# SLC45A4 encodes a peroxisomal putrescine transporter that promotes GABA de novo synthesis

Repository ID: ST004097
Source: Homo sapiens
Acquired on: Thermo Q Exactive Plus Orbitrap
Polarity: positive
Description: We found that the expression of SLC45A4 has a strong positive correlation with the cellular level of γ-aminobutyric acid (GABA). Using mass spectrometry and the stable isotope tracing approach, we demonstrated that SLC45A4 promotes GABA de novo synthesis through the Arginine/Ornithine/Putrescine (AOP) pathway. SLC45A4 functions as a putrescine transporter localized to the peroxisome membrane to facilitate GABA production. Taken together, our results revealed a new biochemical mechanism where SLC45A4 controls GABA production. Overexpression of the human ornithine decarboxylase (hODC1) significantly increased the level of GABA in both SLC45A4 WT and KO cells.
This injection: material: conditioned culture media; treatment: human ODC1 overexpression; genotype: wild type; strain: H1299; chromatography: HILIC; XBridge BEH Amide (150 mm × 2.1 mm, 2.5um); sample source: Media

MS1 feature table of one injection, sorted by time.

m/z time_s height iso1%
116.090 939 9.7e4 -
342.213 939 8.6e4 -
139.012 939 6.5e4 -
157.170 939 5.8e4 -
200.989 939 5.1e4 -
258.103 939 4.8e4 -
253.128 939 1.6e5 -
219.110 939 1.4e5 -
153.206 939 1.2e5 -
121.040 939 9.0e4 -
174.149 939 5.0e4 -
296.171 939 4.7e4 -
184.046 940 1.4e5 -
211.095 940 5.8e4 -
134.056 940 5.1e4 -
191.103 940 4.9e4 -
142.134 940 8.9e4 -
127.123 940 5.6e4 -
75.101 940 5.4e4 -
437.793 940 5.3e4 -
146.118 941 7.9e4 -
175.119 941 6.6e4 -
210.106 941 4.6e4 -
90.092 941 1.6e5 -
87.067 941 6.9e4 -
103.040 941 7.5e4 -
199.999 941 6.0e4 -
120.102 941 5.6e4 -
153.077 941 4.5e4 -
152.071 942 1.3e5 -
430.265 942 9.1e4 -
145.097 942 7.4e4 -
117.066 942 6.9e4 -
451.289 942 6.7e4 -
318.264 942 6.3e4 -
206.068 942 4.8e4 -
328.197 942 2.3e5 -
113.108 942 1.6e5 -
165.076 942 1.6e5 -
166.087 942 1.3e5 -
252.171 942 9.4e4 -
99.045 942 9.3e4 -
481.318 942 7.9e4 -
343.647 942 7.4e4 -
173.129 942 6.4e4 -
156.949 942 6.2e4 -
241.105 942 6.0e4 -
197.128 942 5.1e4 -
212.129 942 5.1e4 -
147.113 942 6.6e4 -
119.082 942 6.4e4 -
259.115 942 5.7e4 -
202.108 942 5.4e4 -
255.120 943 5.6e4 -
205.107 943 5.4e4 -
473.302 943 4.7e4 -
343.145 944 2.2e5 -
116.046 944 2.0e5 -
142.939 944 8.3e4 -
407.263 944 6.6e4 -
150.113 944 5.4e4 -
161.081 944 8.7e4 -
211.133 944 4.9e4 -
201.037 944 4.9e4 -
95.086 944 4.5e4 -
199.047 944 6.5e4 -
433.284 944 5.1e4 -
215.053 944 4.5e4 -
224.128 945 2.0e5 -
194.103 945 1.7e5 -
234.170 945 1.5e5 -
113.035 945 1.1e5 -
298.150 945 7.4e4 -
240.108 945 7.2e4 -
222.113 945 7.1e4 -
208.118 945 6.1e4 -
141.066 945 6.0e4 -
187.144 945 5.6e4 -
266.124 945 5.6e4 -
281.159 945 5.5e4 -
144.066 945 5.1e4 -
200.989 945 4.9e4 -
259.129 945 4.8e4 -
282.866 945 4.7e4 -
178.073 945 4.6e4 -
162.076 945 2.1e5 -
254.160 945 2.0e5 -
298.186 945 1.2e5 -
143.057 945 1.1e5 -
254.124 945 1.0e5 -
186.113 945 1.0e5 -
131.082 945 6.6e4 -
147.065 945 6.3e4 -
203.053 945 6.3e4 -
236.150 945 5.0e4 -
181.139 945 2.5e5 -
262.907 945 1.0e5 -
160.097 945 7.7e4 -
204.123 945 6.7e4 -
138.055 946 9.2e4 -
142.087 946 5.8e4 -
132.077 946 1.0e5 -
191.092 946 5.1e4 -
241.148 946 4.7e4 -
96.056 947 6.1e4 -
98.072 947 4.6e4 -
132.066 947 7.2e4 -
174.113 947 1.3e5 -
192.123 947 1.1e5 -
98.061 947 6.0e4 -
158.922 947 5.9e4 -
182.082 947 5.7e4 -
235.118 948 1.9e5 -
158.081 948 6.5e4 -
143.082 948 6.2e4 -
154.086 948 5.7e4 -
503.330 948 5.7e4 -
162.113 948 5.7e4 -
302.197 948 5.5e4 -
155.076 948 5.2e4 -
139.087 948 4.8e4 -
164.092 948 1.0e5 -
280.175 948 6.7e4 -
158.067 948 6.7e4 -
169.002 948 4.9e4 -
473.302 948 4.6e4 -
113.046 948 1.4e5 -
130.050 948 1.2e5 -
221.140 948 1.2e5 -
249.073 948 1.1e5 -
211.133 948 4.7e4 -
222.062 949 1.2e5 -
146.093 949 6.2e4 -
117.030 949 5.4e4 -
158.056 949 6.5e4 -
147.077 949 2.0e5 -
266.160 949 5.8e4 -
222.170 949 4.5e4 -
88.040 950 9.0e4 -
161.092 950 5.3e4 -
141.102 950 4.8e4 -
226.165 950 4.6e4 -
90.056 950 2.2e5 -
240.925 950 6.2e4 -
141.041 951 1.5e5 -
393.265 951 1.2e5 -
159.077 951 7.6e4 -
148.097 951 2.8e5 -
386.239 951 8.0e4 -
227.089 951 7.1e4 -
188.092 951 7.0e4 -
212.129 951 5.6e4 -
168.066 951 5.3e4 -
237.164 951 4.9e4 -
121.065 951 4.5e4 -
120.066 952 1.2e5 -
176.103 952 9.9e4 -
228.123 952 9.9e4 -
110.072 952 5.9e4 -
176.092 952 5.8e4 -
189.124 952 5.5e4 -
206.103 952 5.3e4 -
365.106 952 4.6e4 -
151.087 952 4.5e4 -
73.029 952 6.9e4 -
86.061 953 1.8e5 -
163.112 953 9.8e4 -
180.087 953 8.5e4 -
250.058 953 5.7e4 -
284.186 953 5.5e4 -
159.113 953 5.5e4 -
244.191 954 1.9e5 -
175.108 954 9.2e4 -
327.201 954 5.3e4 -
236.150 954 5.1e4 -
446.260 954 4.5e4 -
170.137 954 4.5e4 -
131.045 954 1.5e5 -
210.098 954 9.9e4 -
145.061 954 8.2e4 -
171.113 954 4.5e4 -
146.081 955 1.2e5 -
85.040 955 9.4e4 -
106.050 955 6.7e4 -
414.270 955 5.3e4 -
190.108 955 4.8e4 -
96.045 955 1.2e5 -
205.107 956 4.8e4 -
131.071 957 1.9e5 -
218.139 957 5.9e4 -
178.073 957 4.8e4 -
178.108 957 8.8e4 -
259.154 957 6.3e4 -
211.133 957 6.1e4 -
206.067 957 5.6e4 -
216.123 957 5.3e4 -
187.108 957 5.2e4 -
209.139 957 4.7e4 -
141.091 958 4.5e4 -
143.118 958 4.8e4 -
173.081 959 5.8e4 -
433.284 959 4.9e4 -
211.097 960 7.8e4 -
89.055 960 6.2e4 -
305.159 960 1.5e5 -
392.265 961 5.1e4 -
183.113 962 5.2e4 -
252.189 962 4.7e4 -
239.164 962 4.5e4 -
284.186 963 4.9e4 -
160.062 963 5.6e4 -
173.081 963 5.0e4 -
241.105 963 4.6e4 -
125.096 964 5.0e4 -
213.149 964 5.2e4 -
214.180 964 4.9e4 -
296.171 965 5.0e4 -
473.302 965 5.3e4 -
606.370 965 5.0e4 -
300.892 966 7.4e4 -
217.118 966 6.5e4 -
226.165 966 4.5e4 -
415.779 967 4.9e4 -
242.175 967 1.2e5 -
429.275 967 5.0e4 -
222.170 967 4.8e4 -
169.123 967 4.6e4 -
211.097 967 8.8e4 -
84.045 967 5.9e4 -
255.207 967 4.5e4 -
148.061 968 6.5e4 -
241.148 968 4.8e4 -
503.330 968 5.7e4 -
169.086 969 8.4e4 -
327.201 969 5.2e4 -
288.254 969 4.5e4 -
198.113 969 6.5e4 -
180.160 969 4.8e4 -
237.164 969 5.0e4 -
112.076 970 6.8e4 -
392.265 970 4.7e4 -
143.118 970 4.6e4 -
175.097 971 2.9e5 -
344.207 971 7.1e4 -
262.165 971 6.9e4 -
724.470 971 5.2e4 -
246.170 971 4.7e4 -
214.180 971 4.7e4 -
199.999 971 4.5e4 -
205.143 971 5.9e4 -
236.150 972 4.5e4 -
227.128 972 8.2e4 -
606.370 972 5.4e4 -
395.240 972 4.5e4 -
230.989 973 4.7e4 -
265.177 974 5.8e4 -
216.980 974 4.7e4 -
153.091 975 7.0e4 -
147.113 975 5.1e4 -
114.055 975 4.8e4 -
280.163 975 2.0e5 -
220.926 975 1.5e5 -
177.112 975 8.1e4 -
173.081 976 4.5e4 -
184.118 977 1.0e5 -
211.097 977 8.5e4 -
256.264 977 5.8e4 -
503.331 978 5.6e4 -
237.164 979 4.9e4 -
206.028 979 4.6e4 -
437.793 979 4.8e4 -
167.107 980 7.4e4 -
169.002 980 5.1e4 -
186.149 980 4.7e4 -
255.207 980 4.7e4 -
448.276 980 4.5e4 -
172.097 980 9.3e4 -
184.134 980 6.9e4 -
184.097 980 5.8e4 -
75.101 980 4.7e4 -
173.067 980 4.7e4 -
190.108 980 4.5e4 -
123.056 981 2.2e5 -
208.935 981 1.1e5 -
156.102 981 9.1e4 -
211.097 981 7.9e4 -
385.091 981 4.9e4 -
187.144 981 4.5e4 -
322.186 981 1.7e5 -
158.118 981 5.8e4 -
266.124 981 4.5e4 -
209.129 981 9.7e4 -
128.071 981 9.2e4 -
392.265 982 4.7e4 -
226.165 982 4.7e4 -
272.259 982 4.6e4 -
185.129 983 7.6e4 -
149.081 983 1.2e5 -
399.249 983 6.6e4 -
429.276 983 5.5e4 -
123.117 984 5.3e4 -
107.071 985 1.1e5 -
451.289 985 6.5e4 -
139.076 985 4.7e4 -
168.066 985 4.6e4 -
255.207 986 4.7e4 -
155.107 987 7.0e4 -
150.076 987 6.9e4 -
109.102 987 5.3e4 -
197.090 988 4.6e4 -
271.079 988 1.7e5 -
211.097 988 9.0e4 -
407.262 988 5.2e4 -
119.082 988 4.8e4 -
415.780 988 4.7e4 -
313.257 988 1.5e5 -
181.134 988 5.2e4 -
278.212 988 5.1e4 -
89.060 989 2.5e5 -
448.276 989 5.1e4 -
392.265 989 4.6e4 -
95.086 991 5.3e4 -
214.180 991 5.1e4 -
724.470 991 5.0e4 -
180.160 991 4.6e4 -
372.260 991 7.1e4 -
150.113 991 5.7e4 -
216.123 991 5.0e4 -
183.102 991 1.2e5 -
168.102 991 9.1e4 -
185.118 991 7.2e4 -
224.150 991 5.6e4 -
197.128 991 5.5e4 -
288.254 991 4.7e4 -
196.097 992 8.9e4 -
184.889 992 4.8e4 -
97.040 992 1.7e5 -
241.148 992 5.0e4 -
261.131 992 4.9e4 -
252.189 992 4.8e4 -
141.091 992 4.7e4 -
123.081 993 1.1e5 -
170.118 993 2.0e5 -
198.186 993 4.8e4 -
228.160 993 4.5e4 -
284.186 993 4.9e4 -
144.066 994 4.7e4 -
240.108 994 4.7e4 -
173.081 994 4.6e4 -
237.164 994 4.5e4 -
111.081 994 8.9e4 -
202.108 994 4.9e4 -
240.152 995 9.2e4 -
179.128 995 5.9e4 -
606.370 995 5.5e4 -
272.259 995 4.7e4 -
433.284 996 5.4e4 -
159.113 996 5.0e4 -
114.055 996 4.8e4 -
202.144 997 8.2e4 -
97.065 997 6.4e4 -
111.067 997 4.8e4 -
503.330 997 4.7e4 -
446.260 997 4.6e4 -
201.124 998 5.6e4 -
240.885 998 5.0e4 -
219.110 999 5.2e4 -
181.123 999 5.0e4 -
213.160 999 5.0e4 -
179.118 999 4.8e4 -
210.113 999 8.7e4 -
520.334 1000 9.3e4 -
276.196 1000 6.0e4 -
158.922 1000 4.9e4 -
207.159 1000 4.8e4 -
414.270 1000 4.8e4 -
173.081 1000 4.6e4 -
196.133 1000 4.7e4 -
210.930 1001 4.6e4 -
176.092 1002 5.0e4 -
186.149 1003 5.1e4 -
139.076 1003 4.9e4 -
223.154 1004 1.6e5 -
328.145 1004 7.5e4 -
193.119 1004 7.3e4 -
503.330 1004 5.5e4 -
183.113 1004 5.1e4 -
246.170 1004 5.1e4 -
288.254 1004 4.9e4 -
473.302 1004 4.5e4 -
226.180 1004 1.8e5 -
592.391 1004 1.2e5 -
239.164 1004 5.0e4 -
385.091 1004 4.7e4 -
326.197 1004 4.7e4 -
101.035 1005 9.5e4 -
211.096 1005 8.1e4 -
376.212 1005 5.6e4 -
351.178 1005 5.5e4 -
261.131 1005 4.9e4 -
